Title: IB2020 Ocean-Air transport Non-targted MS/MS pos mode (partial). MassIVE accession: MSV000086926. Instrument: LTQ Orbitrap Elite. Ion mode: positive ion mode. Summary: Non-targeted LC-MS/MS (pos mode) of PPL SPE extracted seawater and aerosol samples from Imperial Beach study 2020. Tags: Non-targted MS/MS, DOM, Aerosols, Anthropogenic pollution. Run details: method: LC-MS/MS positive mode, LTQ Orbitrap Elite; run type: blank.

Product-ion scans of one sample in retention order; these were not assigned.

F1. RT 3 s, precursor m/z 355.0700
65.0610 5
70.0539 5
82.9835 5
91.0570 100
91.9972 5
140.9874 5
192.1926 5
199.0527 6
214.9849 5
215.7510 5
215.9265 5
217.2543 5
268.9771 34
272.7595 5
285.0092 79
286.9874 18
303.0192 47
355.0694 78

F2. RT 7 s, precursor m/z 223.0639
63.8888 15
125.8752 15
144.9453 16
190.7927 19
205.0367 16
211.7819 21
223.0624 100

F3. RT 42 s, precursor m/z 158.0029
97.0071 17
106.9914 18
125.0020 100
148.0180 6
158.0022 8

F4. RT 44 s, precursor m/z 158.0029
97.0072 17
106.9915 18
125.0022 100
148.0181 6
158.0024 9

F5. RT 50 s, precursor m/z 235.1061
111.0533 16
113.9632 4
131.9740 4
151.0387 48
235.1055 100

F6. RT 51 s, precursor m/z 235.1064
111.0534 16
113.9635 3
131.9741 5
151.0388 46
235.1060 100

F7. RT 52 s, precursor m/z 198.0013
62.8911 5
69.9571 5
90.0180 5
117.0263 5
135.9046 11
172.1552 5
174.9322 11
174.9908 39
181.8035 4
187.9199 8
193.0015 100
197.9986 6

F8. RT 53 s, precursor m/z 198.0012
51.9855 5
63.9304 5
66.0593 5
72.0134 5
126.1178 6
135.9049 11
137.8895 5
150.0452 8
174.9316 19
174.9908 37
193.0015 100
198.0035 10

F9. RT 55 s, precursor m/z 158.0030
97.0071 17
106.9915 19
125.0021 100
148.0181 6
158.0025 9

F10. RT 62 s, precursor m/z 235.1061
111.0533 17
113.9633 3
131.9740 5
151.0386 49
207.0540 5
229.9271 2
235.1057 100

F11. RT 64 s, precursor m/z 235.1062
111.0533 17
113.9633 3
131.9740 4
151.0388 46
229.9277 2
235.1058 100

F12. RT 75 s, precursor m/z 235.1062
111.0532 15
131.9740 3
151.0386 45
235.1056 100
